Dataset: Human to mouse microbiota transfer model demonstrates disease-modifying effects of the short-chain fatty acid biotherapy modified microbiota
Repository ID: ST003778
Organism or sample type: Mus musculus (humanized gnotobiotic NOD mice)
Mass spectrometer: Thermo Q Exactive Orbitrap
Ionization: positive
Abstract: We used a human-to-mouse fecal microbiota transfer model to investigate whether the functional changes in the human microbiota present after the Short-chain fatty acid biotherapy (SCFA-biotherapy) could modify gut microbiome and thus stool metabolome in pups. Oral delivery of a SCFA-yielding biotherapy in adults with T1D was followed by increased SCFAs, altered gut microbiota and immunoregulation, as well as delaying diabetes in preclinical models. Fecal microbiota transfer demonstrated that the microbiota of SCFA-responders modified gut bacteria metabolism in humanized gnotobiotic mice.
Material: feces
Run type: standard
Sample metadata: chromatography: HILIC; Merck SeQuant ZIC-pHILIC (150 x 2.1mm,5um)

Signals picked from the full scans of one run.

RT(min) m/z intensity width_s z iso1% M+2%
4.02 207.180 7.8e5 16 - - -
4.02 307.118 6.0e5 13 - - -
4.02 211.097 5.7e5 16 - - -
4.05 296.129 8.7e5 37 1 28 -
4.05 167.071 5.7e5 21 - - -
4.05 149.060 5.5e5 16 - - -
4.08 199.097 7.0e5 23 - - -
4.08 302.160 5.3e5 17 - - -
4.10 208.097 5.1e6 23 1 14 -
4.10 251.186 4.4e6 18 1 14 -
4.10 163.133 1.0e6 16 - - -
4.13 186.149 8.2e5 27 - - -
4.18 98.071 5.7e5 5 - - -
4.23 159.066 2.0e6 13 - - -
4.23 171.150 8.2e5 35 - - -
4.24 244.191 9.2e6 13 1 14 1
4.24 226.181 4.9e6 14 - - -
4.24 216.196 2.0e6 21 1 13 -
4.24 266.173 9.4e5 12 1 15 -
4.24 237.170 7.5e5 18 - - -
4.24 183.102 6.0e5 41 1 13 -
4.24 270.192 4.9e5 12 - - -
4.24 123.117 4.6e5 44 - - -
4.27 194.082 3.0e6 37 1 13 -
4.27 172.134 2.4e6 36 - - -
4.29 149.118 2.7e6 16 1 9 -
4.31 166.144 5.9e5 14 - - -
4.31 239.092 5.2e5 31 - - -
4.32 185.081 1.2e6 18 1 10 -
4.37 136.076 5.0e5 37 - - -
4.40 209.139 5.4e5 15 - - -
4.43 293.129 8.1e5 58 - - -
4.43 343.294 5.5e5 24 - - -
4.45 193.144 1.4e6 26 1 11 -
4.45 388.254 6.1e5 23 - - -
4.45 210.171 4.3e5 23 - - -
4.50 102.091 5.4e5 57 - - -
4.55 135.102 5.4e5 32 - - -
4.56 344.228 1.5e6 19 1 19 -
4.58 230.175 8.2e5 15 1 12 -
4.59 212.165 8.7e5 21 - - -
4.61 155.107 1.0e6 36 1 9 -
4.64 140.082 6.2e5 8 - - -
4.64 98.071 4.3e5 4 - - -
4.67 173.118 7.2e5 24 1 9 -
4.77 300.202 4.4e6 20 1 14 2
4.79 283.176 1.5e6 20 - - -
4.83 162.092 8.8e5 27 1 16 -
4.83 197.081 4.6e5 14 - - -
4.93 213.074 2.5e6 9 - - -
4.95 191.092 1.1e7 9 1 7 3
4.95 208.119 2.2e6 9 1 8 -
4.95 159.066 9.3e5 9 1 7 -
4.96 149.024 2.2e6 11 1 10 -
4.96 198.149 1.1e6 9 - - -
4.96 216.160 9.8e5 9 - - -
4.96 88.076 9.2e5 8 - - -
4.96 91.075 4.2e5 9 - - -
4.98 195.066 6.1e5 8 - - -
4.98 177.055 4.5e5 10 - - -
5.01 239.149 2.5e7 7 1 12 2
5.01 256.176 1.8e7 7 1 11 2
5.01 186.113 3.0e6 6 1 11 -
5.01 169.086 2.2e6 5 1 8 -
5.01 141.091 1.6e6 6 1 8 -
5.01 98.071 1.2e6 7 - - -
5.01 302.196 8.4e5 7 1 17 -
5.01 140.082 7.3e5 7 - - -
5.01 413.289 6.2e5 7 2 48 -
5.01 113.071 4.4e5 4 - - -
5.03 174.092 5.3e6 15 1 12 -
5.03 192.103 5.1e6 15 1 12 -
5.03 599.402 4.4e6 5 1 33 7
5.03 214.084 1.9e6 14 1 13 -
5.03 217.107 1.4e6 8 - - -
5.03 372.250 1.0e6 5 - - -
5.03 167.107 1.0e6 9 1 12 -
5.03 159.102 9.9e5 5 - - -
5.03 300.706 9.5e5 5 - - -
5.03 143.107 9.4e5 8 - - -
5.03 174.113 8.5e5 6 - - -
5.03 133.086 7.8e5 10 - - -
5.03 187.097 7.7e5 5 1 15 -
5.03 235.118 7.4e5 5 - - -
5.03 185.118 7.3e5 7 - - -
5.03 252.145 6.8e5 6 - - -
5.03 184.134 6.7e5 6 - - -
5.03 171.102 6.0e5 9 - - -
5.03 204.124 5.8e5 7 - - -
5.03 177.113 5.3e5 11 - - -
5.03 616.428 5.0e5 5 - - -
5.03 89.060 5.0e5 9 - - -
5.03 202.144 4.8e5 6 - - -
5.03 173.081 4.3e5 13 - - -
5.04 148.076 3.4e7 16 1 10 -
5.04 195.123 2.8e7 17 1 9 1
5.04 212.150 3.6e6 16 - - -
5.04 160.134 5.4e5 13 - - -
5.04 238.165 5.1e5 13 - - -
5.04 130.065 4.5e5 15 - - -
5.04 121.086 4.4e5 13 - - -
5.06 133.052 4.9e5 16 - - -
5.12 373.234 5.2e6 54 1 20 -
5.12 112.087 8.4e5 13 - - -
5.14 88.076 3.5e6 19 - - -
5.14 170.118 5.4e5 29 - - -
5.17 162.055 3.5e6 20 1 11 -
5.20 180.066 6.7e5 20 - - -
5.21 134.060 8.2e5 24 - - -
5.21 197.093 4.6e5 20 - - -
5.21 160.076 4.4e5 28 - - -
5.23 201.076 6.2e5 20 1 11 -
5.25 153.055 6.0e6 21 1 9 -
5.31 114.092 1.2e6 33 - - -
5.40 100.076 1.7e6 71 - - -
5.40 178.073 7.9e5 31 1 8 -
5.53 146.060 3.1e6 32 1 10 -
5.76 151.097 4.3e6 41 1 7 -
5.76 168.123 2.0e6 39 - - -
5.82 93.037 4.2e5 4 - - -
5.87 93.037 4.4e5 14 - - -
6.53 453.344 2.9e7 855 1 27 4
6.53 227.176 2.3e7 78 1 12 1
6.53 679.512 1.0e7 94 1 42 9
6.53 470.371 4.6e6 159 1 29 6
6.53 144.982 4.0e6 354 - - -
6.53 146.981 1.9e6 343 - - -
6.53 696.539 1.1e6 75 1 46 -
6.53 701.494 5.0e5 43 1 41 -
6.58 103.087 5.9e5 4 - - -
6.59 453.846 8.9e5 155 - - -
6.61 188.094 4.5e5 37 - - -
6.67 239.139 2.1e6 24 - - -
6.73 217.108 7.9e5 11 - - -
6.73 235.118 4.9e5 8 - - -
6.75 206.139 7.0e5 8 - - -
6.78 194.068 4.6e5 7 - - -
6.80 260.186 6.5e5 6 - - -
6.80 157.062 6.1e5 9 - - -
6.80 96.048 5.8e5 6 - - -
6.80 413.289 5.5e5 12 2 47 -
6.83 157.036 1.2e8 7 1 4 9
6.83 101.003 1.7e6 9 - - -
6.83 277.182 7.1e5 7 1 15 -
6.84 120.048 3.8e6 11 - - -
6.84 135.102 1.5e6 9 1 8 -
6.84 96.048 8.0e5 7 - - -
6.86 212.993 8.6e5 12 - - -
6.86 157.058 6.7e5 5 - - -
6.89 123.056 2.0e6 10 1 8 -
6.92 238.094 4.4e5 18 - - -
7.02 124.097 1.9e6 9 1 7 -
7.02 107.070 1.3e6 10 - - -
7.05 188.129 7.1e5 14 - - -
7.05 171.102 5.2e5 14 - - -
7.06 231.069 2.3e6 20 1 12 -
7.09 135.055 2.4e6 14 - - -
7.09 135.030 1.2e6 14 - - -
7.11 135.053 1.7e6 12 - - -
7.11 135.065 1.4e6 4 - - -
7.11 170.118 8.8e5 15 - - -
7.13 153.055 1.8e8 16 1 9 1
7.13 170.082 4.7e6 15 1 10 -
7.13 282.120 4.4e5 12 - - -
7.14 135.044 2.8e8 16 1 8 -
7.14 118.065 2.7e6 15 1 8 -
7.14 92.025 1.3e6 17 - - -
7.14 152.071 1.1e6 19 - - -
7.14 120.021 7.5e5 10 - - -
7.16 153.045 1.2e6 12 - - -
7.16 153.030 8.3e5 7 - - -
7.16 277.230 5.2e5 892 - - -
7.17 135.058 1.6e6 10 - - -
7.17 331.254 6.3e5 73 2 57 -
7.17 135.002 5.5e5 8 - - -
7.19 135.025 1.4e6 7 - - -
7.19 135.004 6.9e5 17 - - -
7.19 135.066 4.6e5 8 - - -
7.20 135.062 1.6e6 8 - - -
7.20 153.076 9.9e5 9 - - -
7.20 153.038 7.1e5 13 - - -
7.27 276.728 1.3e6 897 - - -
7.28 166.100 3.3e6 7 - - -
7.28 166.042 1.2e6 15 - - -
7.28 178.073 4.8e5 7 - - -
7.28 150.049 4.4e5 16 - - -
7.33 167.057 1.2e6 15 - - -
7.35 166.073 5.6e8 14 1 6 -
7.35 167.070 9.0e6 16 - - -
7.35 149.046 5.6e6 15 - - -
7.35 151.049 1.2e6 13 - - -
7.35 109.027 6.0e5 10 - - -
7.36 134.046 1.4e6 15 - - -
7.38 166.058 4.8e6 12 1 4 -
7.38 166.084 4.2e6 13 - - -
7.38 331.138 8.3e5 11 - - -
7.39 168.079 1.0e6 15 - - -
7.41 166.126 8.4e5 10 - - -
7.43 599.403 9.9e5 136 - - -
7.44 166.053 1.9e6 4 - - -
